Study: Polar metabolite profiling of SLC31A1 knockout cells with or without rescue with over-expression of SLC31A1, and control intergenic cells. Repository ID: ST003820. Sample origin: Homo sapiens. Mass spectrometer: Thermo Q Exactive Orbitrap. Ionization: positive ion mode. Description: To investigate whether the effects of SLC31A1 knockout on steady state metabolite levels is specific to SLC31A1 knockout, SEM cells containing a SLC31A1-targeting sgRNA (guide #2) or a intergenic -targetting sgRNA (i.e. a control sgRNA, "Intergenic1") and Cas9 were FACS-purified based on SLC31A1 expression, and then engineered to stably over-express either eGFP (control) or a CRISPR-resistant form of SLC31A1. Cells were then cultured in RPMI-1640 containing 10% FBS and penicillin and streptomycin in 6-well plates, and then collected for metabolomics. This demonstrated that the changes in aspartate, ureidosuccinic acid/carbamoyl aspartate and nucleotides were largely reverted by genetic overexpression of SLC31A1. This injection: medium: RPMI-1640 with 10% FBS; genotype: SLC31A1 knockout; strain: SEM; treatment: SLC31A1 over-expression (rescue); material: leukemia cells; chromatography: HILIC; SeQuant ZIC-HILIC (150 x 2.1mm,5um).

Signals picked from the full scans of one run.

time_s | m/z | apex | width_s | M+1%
744 | 185.128 | 3.2e5 | 27 | -
746 | 505.960 | 2.3e6 | 15 | 24
746 | 546.988 | 4.8e5 | 15 | 24
746 | 522.988 | 3.6e5 | 15 | 20
746 | 102.091 | 2.2e5 | 63 | -
748 | 527.941 | 4.0e5 | 16 | -
748 | 606.085 | 2.4e5 | 13 | -
752 | 191.139 | 2.4e5 | 18 | -
754 | 115.087 | 2.1e6 | 15 | 5
754 | 156.077 | 9.3e5 | 44 | 7
754 | 165.088 | 6.7e5 | 42 | -
754 | 187.144 | 3.9e5 | 449 | -
754 | 70.065 | 3.6e5 | 21 | -
754 | 263.087 | 2.1e5 | 11 | -
756 | 112.051 | 1.2e6 | 41 | -
756 | 328.075 | 9.3e5 | 11 | 10
756 | 306.093 | 9.0e5 | 11 | 10
759 | 189.135 | 5.5e5 | 18 | -
762 | 129.139 | 1.2e6 | 28 | -
762 | 245.234 | 2.4e5 | 29 | -
765 | 243.965 | 6.1e5 | 28 | -
765 | 243.158 | 5.0e5 | 24 | 26
765 | 112.112 | 4.7e5 | 34 | -
765 | 424.102 | 3.9e5 | 11 | -
767 | 144.102 | 3.6e6 | 19 | 7
767 | 243.061 | 4.0e5 | 15 | -
772 | 255.097 | 2.3e5 | 44 | -
773 | 218.186 | 9.6e5 | 28 | -
773 | 175.144 | 5.9e5 | 16 | -
773 | 261.121 | 3.2e5 | 42 | -
773 | 130.086 | 2.8e5 | 34 | -
775 | 158.118 | 2.1e5 | 34 | -
778 | 200.103 | 5.7e5 | 37 | -
778 | 988.706 | 2.2e5 | 31 | -
785 | 563.978 | 1.7e6 | 15 | 24
785 | 545.965 | 1.4e6 | 13 | 25
785 | 586.994 | 7.6e5 | 15 | 30
785 | 262.051 | 3.7e5 | 15 | -
785 | 567.948 | 3.3e5 | 15 | 31
786 | 562.994 | 3.7e5 | 16 | -
